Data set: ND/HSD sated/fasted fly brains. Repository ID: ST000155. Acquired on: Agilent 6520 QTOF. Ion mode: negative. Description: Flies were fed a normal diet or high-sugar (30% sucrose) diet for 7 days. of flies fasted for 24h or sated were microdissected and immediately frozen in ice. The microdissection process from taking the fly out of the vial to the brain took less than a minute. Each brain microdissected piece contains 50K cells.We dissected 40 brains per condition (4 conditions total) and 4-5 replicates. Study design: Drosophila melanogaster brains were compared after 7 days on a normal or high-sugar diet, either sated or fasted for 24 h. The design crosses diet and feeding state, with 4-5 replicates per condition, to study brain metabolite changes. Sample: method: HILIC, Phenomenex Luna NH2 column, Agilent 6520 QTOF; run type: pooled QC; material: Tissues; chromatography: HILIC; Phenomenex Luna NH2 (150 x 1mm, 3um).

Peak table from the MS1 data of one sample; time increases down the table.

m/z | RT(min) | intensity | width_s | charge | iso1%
196.905 | 25.00 | 1.3e3 | 16 | - | -
314.887 | 25.00 | 1.1e3 | 8 | - | -
1002.914 | 25.00 | 9.9e2 | 8 | - | -
501.837 | 25.01 | 1.0e3 | 124 | - | -
295.886 | 25.01 | 7.8e2 | 52 | - | -
408.874 | 25.03 | 8.0e2 | 7 | - | -
276.932 | 25.03 | 7.6e2 | 20 | - | -
176.979 | 25.05 | 8.6e2 | 8 | - | -
658.790 | 25.08 | 8.8e2 | 113 | - | -
700.796 | 25.10 | 9.6e2 | 144 | - | -
285.045 | 25.10 | 7.5e2 | 16 | - | -
313.902 | 25.10 | 7.3e2 | 6 | - | -
319.889 | 25.10 | 6.8e2 | 18 | - | -
332.885 | 25.11 | 8.7e2 | 9 | - | -
343.997 | 25.11 | 7.3e2 | 67 | - | -
275.879 | 25.11 | 7.2e2 | 6 | - | -
595.799 | 25.13 | 9.7e2 | 5 | - | -
681.790 | 25.13 | 8.6e2 | 49 | - | -
392.862 | 25.13 | 7.0e2 | 7 | - | -
416.871 | 25.15 | 1.5e3 | 113 | 1 | 23
196.909 | 25.15 | 1.2e3 | 4 | - | -
554.819 | 25.16 | 7.9e2 | 10 | - | -
1030.014 | 25.20 | 8.3e2 | 84 | - | -
622.827 | 25.20 | 6.7e2 | 11 | - | -
330.906 | 25.21 | 1.6e3 | 13 | - | -
276.883 | 25.21 | 8.6e2 | 5 | - | -
235.918 | 25.21 | 8.6e2 | 16 | - | -
259.921 | 25.23 | 2.2e3 | 252 | - | -
196.933 | 25.23 | 8.4e2 | 6 | - | -
431.833 | 25.25 | 7.6e2 | 23 | - | -
378.994 | 25.25 | 7.4e2 | 9 | - | -
275.882 | 25.25 | 7.4e2 | 12 | - | -
176.930 | 25.26 | 1.3e3 | 5 | - | -
595.793 | 25.26 | 9.0e2 | 9 | - | -
233.047 | 25.26 | 7.9e2 | 8 | - | -
452.826 | 25.26 | 7.2e2 | 27 | - | -
581.813 | 25.26 | 6.9e2 | 70 | - | -
672.753 | 25.30 | 7.2e2 | 48 | - | -
596.811 | 25.31 | 1.3e3 | 41 | - | -
330.848 | 25.31 | 9.7e2 | 23 | - | -
683.782 | 25.31 | 8.5e2 | 11 | - | -
348.857 | 25.33 | 7.5e2 | 40 | - | -
318.888 | 25.36 | 2.2e3 | 168 | 1 | 34
254.907 | 25.38 | 1.8e3 | 181 | - | -
760.767 | 25.38 | 1.1e3 | 106 | - | -
390.865 | 25.38 | 1.0e3 | 35 | - | -
716.760 | 25.38 | 7.7e2 | 63 | - | -
639.783 | 25.40 | 1.0e3 | 67 | - | -
502.837 | 25.40 | 9.2e2 | 137 | - | -
551.811 | 25.40 | 6.9e2 | 10 | - | -
354.855 | 25.41 | 1.3e3 | 88 | - | -
254.955 | 25.41 | 9.5e2 | 28 | - | -
519.848 | 25.45 | 2.0e3 | 184 | - | -
311.902 | 25.46 | 1.6e3 | 15 | - | -
682.789 | 25.46 | 1.1e3 | 124 | - | -
492.799 | 25.46 | 7.0e2 | 30 | - | -
196.907 | 25.48 | 1.2e3 | 11 | - | -
168.964 | 25.48 | 8.3e2 | 7 | - | -
276.879 | 25.48 | 7.4e2 | 16 | - | -
260.917 | 25.50 | 1.4e3 | 10 | - | -
313.899 | 25.50 | 7.1e2 | 11 | - | -
656.792 | 25.51 | 2.1e3 | 244 | - | -
212.912 | 25.51 | 1.3e3 | 29 | - | -
353.860 | 25.51 | 9.8e2 | 16 | - | -
176.043 | 25.51 | 8.4e2 | 6 | - | -
761.765 | 25.53 | 6.8e2 | 39 | - | -
413.849 | 25.55 | 1.3e3 | 15 | - | -
996.010 | 25.55 | 1.3e3 | 67 | - | -
314.888 | 25.55 | 1.1e3 | 21 | - | -
1002.923 | 25.55 | 1.1e3 | 58 | - | -
196.931 | 25.55 | 9.0e2 | 9 | - | -
691.976 | 25.55 | 7.8e2 | 27 | - | -
255.233 | 25.56 | 8.3e2 | 59 | - | -
551.819 | 25.56 | 7.2e2 | 12 | - | -
478.837 | 25.60 | 9.2e2 | 77 | - | -
392.854 | 25.60 | 7.9e2 | 34 | - | -
276.932 | 25.60 | 7.1e2 | 19 | - | -
319.889 | 25.60 | 6.9e2 | 12 | - | -
171.139 | 25.60 | 6.7e2 | 53 | - | -
517.848 | 25.61 | 1.7e3 | 12 | - | -
330.850 | 25.61 | 8.7e2 | 11 | - | -
984.000 | 25.61 | 7.3e2 | 93 | - | -
330.905 | 25.63 | 1.6e3 | 28 | - | -
390.867 | 25.63 | 1.2e3 | 10 | - | -
354.857 | 25.65 | 1.4e3 | 9 | - | -
657.792 | 25.65 | 1.2e3 | 158 | - | -
157.123 | 25.66 | 1.4e3 | 62 | - | -
332.884 | 25.66 | 8.4e2 | 31 | - | -
554.815 | 25.68 | 9.5e2 | 115 | - | -
595.789 | 25.70 | 1.2e3 | 22 | - | -
233.046 | 25.70 | 9.0e2 | 24 | - | -
535.084 | 25.70 | 7.9e2 | 21 | - | -
416.872 | 25.71 | 1.8e3 | 69 | - | -
413.824 | 25.71 | 1.4e3 | 7 | - | -
537.807 | 25.71 | 1.0e3 | 121 | - | -
996.004 | 25.71 | 8.9e2 | 7 | - | -
716.755 | 25.71 | 6.9e2 | 15 | - | -
260.917 | 25.73 | 1.6e3 | 8 | - | -
285.046 | 25.73 | 8.0e2 | 38 | - | -
639.777 | 25.73 | 7.8e2 | 9 | - | -
